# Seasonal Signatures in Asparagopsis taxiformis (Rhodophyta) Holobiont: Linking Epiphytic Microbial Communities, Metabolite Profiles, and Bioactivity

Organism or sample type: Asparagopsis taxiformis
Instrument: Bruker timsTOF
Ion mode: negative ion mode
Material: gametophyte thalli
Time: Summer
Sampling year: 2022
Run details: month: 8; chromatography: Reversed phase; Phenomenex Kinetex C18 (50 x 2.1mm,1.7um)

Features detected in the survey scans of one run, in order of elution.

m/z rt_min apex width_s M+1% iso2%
138.9224 0.43 9.8e3 9 - -
136.9244 0.43 7.3e3 11 - -
298.6862 0.43 6.6e3 14 - -
182.9121 0.43 5.6e3 8 - -
180.9142 0.43 5.1e3 8 - -
118.9985 0.43 4.5e3 10 - -
276.8202 0.45 1.3e5 5 - -
274.8224 0.45 1.3e5 5 - -
177.8695 0.45 1.1e5 5 - -
175.8716 0.45 5.2e4 5 - -
179.8674 0.45 4.9e4 5 - -
272.8245 0.45 4.7e4 5 - -
278.8179 0.45 4.3e4 5 - -
373.7728 0.45 2.9e4 7 - -
259.7938 0.45 2.8e4 5 - -
257.7957 0.45 2.7e4 5 - -
141.0170 0.45 1.5e4 8 - -
255.7979 0.45 9.7e3 7 - -
296.6878 0.45 7.8e3 12 - -
294.6898 0.45 4.3e3 10 - -
182.8249 0.49 2.7e5 9 - -
344.7627 0.49 1.5e5 7 - -
180.8271 0.49 1.5e5 9 - -
184.8229 0.49 1.4e5 9 - -
160.8430 0.49 7.8e4 7 - -
296.7591 0.49 5.5e4 5 - -
298.7571 0.49 5.5e4 5 - -
201.9907 0.49 4.5e4 7 - -
199.9927 0.49 4.4e4 7 - -
281.9170 0.49 4.4e4 7 - -
218.8887 0.49 4.2e4 7 - -
158.8450 0.49 3.9e4 7 - -
162.8409 0.49 3.9e4 7 - -
281.7758 0.49 3.9e4 7 - -
279.7778 0.49 3.9e4 7 - -
196.8891 0.49 2.4e4 9 - -
279.9192 0.49 2.4e4 7 - -
198.8865 0.49 2.4e4 9 - -
388.6393 0.49 2.3e4 7 - -
283.9152 0.49 2.0e4 7 - -
300.7551 0.49 1.9e4 5 - -
282.7355 0.49 1.8e4 7 - -
294.7613 0.49 1.7e4 5 - -
386.6413 0.49 1.5e4 7 - -
390.6372 0.49 1.5e4 5 - -
300.8170 0.49 1.4e4 7 - -
222.9070 0.49 1.4e4 7 - -
220.9092 0.49 1.4e4 7 - -
142.9172 0.49 1.3e4 12 - -
204.8966 0.49 1.2e4 7 - -
158.9491 0.49 1.2e4 5 - -
385.8232 0.49 1.2e4 5 - -
383.6837 0.49 1.1e4 5 - -
383.8254 0.49 1.1e4 5 - -
202.8985 0.49 1.1e4 7 - -
160.9221 0.49 1.1e4 7 - -
303.8988 0.49 9.7e3 5 - -
172.8833 0.49 9.6e3 13 - -
120.9697 0.49 9.4e3 7 - -
176.9597 0.49 7.7e3 7 - -
381.6854 0.49 7.7e3 5 - -
134.9250 0.49 7.4e3 9 - -
132.9270 0.49 7.4e3 5 - -
378.8697 0.49 7.3e3 5 - -
138.9803 0.49 7.1e3 7 - -
198.8689 0.49 4.2e3 7 - -
172.8431 0.51 1.3e7 7 1 49
170.8450 0.51 6.6e6 7 1 -
216.8330 0.51 4.0e6 7 2 57
214.8351 0.51 2.1e6 7 2 -
262.8385 0.51 1.4e6 7 3 49
260.8406 0.51 6.8e5 7 3 -
220.8294 0.51 2.9e5 7 - -
244.8280 0.51 2.9e5 7 - -
128.8933 0.51 2.1e5 7 - -
126.8956 0.51 1.6e5 7 - -
242.8301 0.51 1.4e5 7 - -
342.7648 0.51 1.4e5 7 - -
246.8260 0.51 1.3e5 7 - -
264.8200 0.51 1.0e5 5 - -
346.7373 0.51 8.6e4 11 5 99
490.6630 0.51 8.5e4 5 - -
508.6738 0.51 7.3e4 5 - -
488.6652 0.51 5.9e4 5 - -
492.6611 0.51 5.5e4 5 - -
252.8331 0.51 5.4e4 7 - -
218.8488 0.51 5.2e4 7 - -
130.8907 0.51 5.0e4 5 - -
340.7669 0.51 4.8e4 7 - -
346.7607 0.51 4.7e4 7 - -
510.6714 0.51 4.7e4 5 - -
506.6758 0.51 4.6e4 5 - -
344.7402 0.51 3.6e4 7 - -
254.8307 0.51 3.2e4 5 - -
350.7332 0.51 2.9e4 7 - -
376.7491 0.51 2.8e4 5 - -
364.7469 0.51 2.8e4 5 - -
526.6847 0.51 2.8e4 5 - -
250.8351 0.51 2.7e4 5 - -
366.7445 0.51 2.6e4 5 - -
378.7471 0.51 2.6e4 5 - -
340.7498 0.51 2.4e4 5 - -
442.6779 0.51 2.1e4 7 - -
528.6823 0.51 1.7e4 5 - -
266.8180 0.51 1.7e4 5 - -
192.8944 0.51 1.7e4 9 - -
362.7502 0.51 1.6e4 5 - -
190.8965 0.51 1.6e4 12 - -
444.6764 0.51 1.5e4 5 - -
532.6535 0.51 1.5e4 5 - -
318.7412 0.51 1.5e4 5 - -
320.7394 0.51 1.5e4 5 - -
440.6801 0.51 1.4e4 11 - -
438.6672 0.51 1.3e4 7 - -
181.0540 0.51 1.2e4 5 - -
504.6775 0.51 1.2e4 5 - -
140.9193 0.51 1.2e4 12 - -
298.8189 0.51 1.2e4 7 - -
296.8227 0.51 1.1e4 5 - -
326.8333 0.51 1.0e4 5 - -
396.7579 0.51 1.0e4 5 - -
162.9201 0.51 9.9e3 7 - -
374.7509 0.51 9.8e3 5 - -
394.7594 0.51 9.7e3 7 - -
360.7542 0.51 9.1e3 5 - -
204.9132 0.51 7.0e3 7 - -
206.9114 0.51 6.5e3 7 - -
322.7375 0.51 6.4e3 5 - -
324.7544 0.51 6.4e3 5 - -
326.7525 0.51 6.4e3 5 - -
356.8052 0.51 6.4e3 5 - -
388.7341 0.51 6.1e3 7 - -
332.8000 0.51 5.8e3 5 - -
324.8349 0.51 5.7e3 5 - -
302.8150 0.51 5.6e3 7 - -
176.9017 0.51 5.5e3 7 - -
294.8249 0.51 5.4e3 7 - -
316.7433 0.51 5.4e3 5 - -
480.6361 0.51 5.2e3 9 - -
294.8026 0.51 4.7e3 7 - -
174.9039 0.51 4.4e3 7 - -
286.7399 0.54 1.6e6 7 - -
284.7420 0.54 8.3e5 7 - -
288.7379 0.54 7.8e5 7 - -
244.9320 0.54 9.4e4 7 - -
266.8352 0.54 7.3e4 7 - -
302.7892 0.54 4.5e4 11 - -
332.7281 0.54 4.4e4 9 - -
334.7261 0.54 4.3e4 9 - -
103.0038 0.54 2.6e4 7 - -
300.7922 0.54 2.1e4 13 - -
520.5892 0.54 2.0e4 9 - -
522.5871 0.54 1.9e4 7 - -
242.7903 0.54 1.4e4 7 - -
476.6392 0.54 1.2e4 7 - -
240.7925 0.54 1.1e4 7 - -
524.5849 0.54 1.0e4 7 - -
478.6375 0.54 9.9e3 9 - -
228.8327 0.54 9.7e3 7 - -
518.5917 0.54 9.4e3 7 - -
474.6415 0.54 7.9e3 5 - -
372.8231 0.54 7.2e3 25 - -
396.7133 0.54 6.0e3 7 - -
177.9233 0.54 6.0e3 9 - -
226.8339 0.54 5.8e3 7 - -
115.0765 0.54 4.8e3 11 - -
178.8443 0.57 5.4e4 16 - -
180.8422 0.57 5.4e4 16 - -
304.7866 0.57 2.9e4 11 - -
312.8232 0.57 2.0e4 9 - -
134.9855 0.57 1.7e4 11 - -
120.9111 0.57 9.6e3 42 - -
118.9123 0.57 9.2e3 20 - -
223.8706 0.57 7.6e3 9 - -
181.8424 0.57 6.7e3 14 - -
136.9826 0.57 6.7e3 9 - -
179.8445 0.57 6.0e3 16 - -
221.8729 0.57 5.7e3 9 - -
306.7843 0.57 5.6e3 9 - -
200.8381 0.64 2.1e4 16 - -
230.8115 0.64 1.4e4 11 - -
198.8401 0.64 1.2e4 16 - -
202.8361 0.64 1.1e4 16 - -
126.9050 0.67 8.2e5 23 - -
380.7143 0.67 4.0e5 18 - -
390.7512 0.67 1.6e4 7 - -
228.8135 0.67 1.3e4 11 - -
227.8307 0.70 5.2e3 28 - -
168.9466 0.73 1.4e4 16 - -
276.7996 0.76 1.1e5 27 - -
188.9055 0.76 1.6e4 30 - -
170.9436 0.76 9.4e3 16 - -
271.8443 0.76 7.5e3 15 - -
416.7832 0.76 5.3e3 12 - -
337.7404 0.79 1.9e4 17 10 -
435.6522 0.79 4.1e3 17 - -
212.8962 0.81 8.0e4 18 6 -
438.6497 0.81 7.8e4 17 - -
440.6451 0.81 3.1e4 17 5 15
448.6497 0.81 2.0e4 12 11 -
426.6939 0.81 6.8e3 15 - -
563.5538 0.81 6.3e3 15 - -
230.8487 0.81 6.3e3 25 - -
436.6493 0.81 5.6e3 16 - -
214.8939 0.84 1.1e5 18 5 25
258.8436 0.90 6.3e5 27 4 -
256.8456 0.90 3.1e5 26 5 -
217.0033 1.13 1.1e4 117 - -
158.9177 1.42 7.1e3 42 - -
160.9148 1.46 7.6e3 41 - -
204.8650 2.20 1.3e4 51 - -
202.8674 2.21 7.3e3 52 - -
206.8623 2.23 5.8e3 51 - -
248.8148 3.60 2.5e4 71 - -
250.8126 3.62 1.8e4 67 - -
246.8170 3.65 1.2e4 66 - -
372.8229 4.00 9.1e3 33 - -
292.7643 4.39 5.8e3 49 - -
294.7624 4.46 6.8e3 45 - -
282.7757 4.56 1.2e4 15 - -
284.7733 4.56 1.0e4 16 - -
280.8281 4.77 1.3e4 10 - -
282.8259 4.77 6.0e3 10 - -
278.8302 4.77 6.0e3 11 - -
440.6628 4.77 5.8e3 11 - -
438.6642 4.77 4.1e3 11 - -
253.1450 4.87 4.2e3 11 - -
116.8933 4.87 4.2e3 27 - -
328.7233 4.92 5.4e4 24 4 48
326.7254 4.92 4.4e4 24 4 -
324.7277 4.94 1.4e4 21 - -
332.7187 4.94 4.3e3 27 - -
430.8276 5.00 5.0e3 10 - -
181.1348 5.04 1.5e5 10 11 -
402.8335 5.07 5.1e3 10 - -
180.8422 5.11 5.1e3 115 - -
138.9401 5.17 7.4e3 10 - -
140.9380 5.17 6.1e3 10 - -
182.8250 5.19 2.1e4 121 - -
180.8270 5.23 1.1e4 112 - -
184.8229 5.25 1.1e4 113 - -
178.8442 5.25 5.6e3 114 - -
228.8330 5.31 4.5e3 56 - -
504.5760 5.33 4.8e3 10 - -
502.5786 5.33 4.4e3 12 - -
374.7112 5.35 4.2e3 101 - -
370.6748 5.37 8.8e4 51 4 -
158.8451 5.37 5.8e4 63 - -
239.0777 5.37 2.1e4 31 17 -
160.8430 5.39 1.2e5 60 - -
374.6706 5.39 8.3e4 51 4 -
372.6727 5.41 1.3e5 50 - -
162.8409 5.41 5.5e4 62 - -
418.1995 5.43 3.9e4 8 26 -
157.1232 5.46 1.3e4 8 - -
293.1759 5.48 9.6e4 6 17 -
236.1054 5.48 3.5e4 6 17 -
221.1546 5.48 1.8e4 6 18 -
315.1581 5.48 5.8e3 6 - -
220.1467 5.48 4.4e3 6 - -
368.6768 5.50 2.2e4 51 - -
376.6687 5.54 2.2e4 50 - -
277.1809 5.56 1.5e4 7 20 -
309.1708 5.56 5.0e3 13 27 -
373.6761 5.56 4.7e3 48 - -
400.8683 5.90 4.7e3 97 - -
276.9375 5.92 4.4e3 7 - -
167.1077 5.97 8.3e3 7 - -
122.9676 5.97 6.2e3 139 - -
496.1105 5.99 2.0e4 7 29 102
578.0349 5.99 7.6e3 8 28 43
195.1390 6.01 1.2e4 7 - -
239.1292 6.01 4.4e3 7 - -
360.7542 6.03 1.6e4 9 - -
362.7522 6.03 1.6e4 8 - -
171.1391 6.03 6.2e3 7 - -
358.7564 6.03 5.0e3 9 - -
364.7503 6.03 4.7e3 9 - -
518.6556 6.05 5.4e3 6 - -
514.6602 6.05 5.3e3 6 - -
516.6580 6.07 7.4e3 6 - -
361.2422 6.07 4.8e3 11 - -
227.1290 6.09 5.5e3 7 - -
218.9314 6.11 9.4e3 7 - -
230.8113 6.13 6.8e3 98 - -
277.1811 6.15 2.6e5 7 18 2
732.9393 6.16 4.4e3 12 - -
206.1552 6.22 5.5e3 8 - -
313.1578 6.25 6.4e3 12 - -
235.1215 6.27 1.8e4 7 - -
221.1549 6.27 1.3e4 7 - -
292.1922 6.27 6.6e3 6 - -
153.1284 6.27 6.3e3 7 - -
197.1186 6.27 4.3e3 7 - -
624.4980 6.31 5.3e3 8 - -
622.5003 6.31 4.3e3 8 - -
334.8966 6.33 6.6e3 122 - -
223.0286 6.35 7.1e3 6 - -
228.9321 6.36 9.1e3 164 - -
294.9041 6.36 5.6e3 147 - -
188.9395 6.43 1.5e4 192 - -
228.8133 6.54 6.7e3 100 - -
292.7645 6.57 4.8e3 53 - -
138.9401 6.59 3.1e4 7 - -
140.9380 6.59 2.8e4 7 - -
388.6863 6.59 7.6e3 7 - -
684.4373 6.59 5.2e3 8 - -
434.6917 6.59 5.2e3 7 - -
682.4391 6.59 5.0e3 8 - -
294.7624 6.59 4.6e3 54 - -
124.9243 6.62 2.7e4 9 - -
126.9220 6.62 2.5e4 9 - -
446.7093 6.62 1.1e4 7 - -
386.6885 6.62 1.1e4 7 - -
734.9542 6.62 8.9e3 16 26 -
444.7116 6.62 8.2e3 7 - -
432.6938 6.62 8.0e3 7 - -
448.7073 6.62 8.0e3 7 - -
384.6901 6.62 6.7e3 7 - -
430.6955 6.62 5.4e3 7 - -
445.1865 6.64 5.5e4 8 26 -
265.1081 6.64 9.4e3 8 - -
513.0780 6.64 6.2e3 11 23 -
425.1580 6.64 5.7e3 6 - -
145.0506 6.64 5.4e3 8 - -
544.9668 6.64 5.0e3 7 - -
466.6141 6.64 4.4e3 8 - -
465.0917 6.64 4.4e3 9 - -
468.6121 6.64 4.3e3 9 - -
542.5685 6.67 9.8e3 7 - -
420.6593 6.67 8.9e3 53 - -
418.6610 6.67 8.8e3 55 - -
540.5701 6.67 8.7e3 7 - -
238.7536 6.70 1.2e5 6 - -
240.7516 6.70 1.1e5 6 - -
586.5180 6.70 9.4e4 6 6 73
584.5201 6.70 7.4e4 6 - -
424.6675 6.70 4.0e4 6 - -
236.7557 6.70 4.0e4 6 - -
242.7495 6.70 3.6e4 6 - -
582.5223 6.70 3.0e4 6 - -
422.6690 6.70 2.8e4 6 - -
590.5140 6.70 2.6e4 6 - -
426.6654 6.70 2.5e4 6 - -
344.7592 6.70 2.0e4 6 - -
346.7570 6.70 1.9e4 6 - -
265.1479 6.70 1.9e4 6 - -
112.9856 6.70 1.2e4 10 - -
1012.1915 6.70 9.1e3 6 - -
442.6780 6.70 9.0e3 6 - -
216.8328 6.70 7.5e3 12 - -
504.5935 6.70 7.2e3 6 - -
342.7611 6.70 7.0e3 6 - -
506.5921 6.70 6.4e3 6 - -
428.6635 6.70 6.4e3 6 - -
440.6798 6.70 6.1e3 7 - -
444.6760 6.70 6.0e3 6 - -
348.7550 6.70 5.4e3 6 - -
218.8312 6.70 4.6e3 9 - -
214.8349 6.70 4.3e3 10 - -
858.8350 6.73 9.0e3 18 28 -
512.6837 6.78 1.5e4 7 - -
510.6855 6.78 1.2e4 6 - -
514.6818 6.78 1.0e4 7 - -
286.7398 6.78 6.0e3 33 - -
291.2001 6.78 5.4e3 13 - -
211.1341 6.81 3.4e4 6 12 -
167.1441 6.81 8.9e3 7 - -
154.0635 6.81 5.6e3 6 - -
269.2124 6.81 5.4e3 8 - -
750.9052 6.83 1.2e4 8 24 38
206.9501 6.86 7.1e3 217 - -
594.9641 6.88 5.3e3 5 - -
311.1689 6.92 1.2e4 10 23 -
238.7539 6.97 5.2e4 7 - -
240.7518 6.97 4.7e4 7 - -
236.7559 6.97 1.6e4 7 - -
242.7497 6.97 1.5e4 7 - -
309.1742 6.97 7.4e3 6 - -
584.5039 6.97 6.3e3 6 - -
586.5013 6.97 4.6e3 5 - -
664.4293 6.97 4.4e3 5 - -
305.2158 7.01 4.7e3 8 - -
199.1705 7.03 2.7e4 7 14 -
344.8282 7.05 1.4e4 7 - -
419.1067 7.05 8.8e3 7 - -
470.7249 7.11 2.0e4 7 - -
353.2005 7.11 4.4e3 6 - -
325.1846 7.18 1.5e4 10 24 -
421.2265 7.24 3.0e4 6 22 -
752.9202 7.24 8.9e3 25 - -
293.1784 7.24 8.3e3 7 - -
343.1915 7.26 8.8e3 7 - -
287.2230 7.30 5.2e3 47 - -
283.2284 7.38 4.6e3 8 - -
225.1859 7.40 4.1e3 7 - -
339.2001 7.42 1.5e4 10 23 -
653.3011 7.47 5.4e3 6 - -
160.8429 7.49 9.2e3 7 - -
158.8450 7.49 4.3e3 8 - -
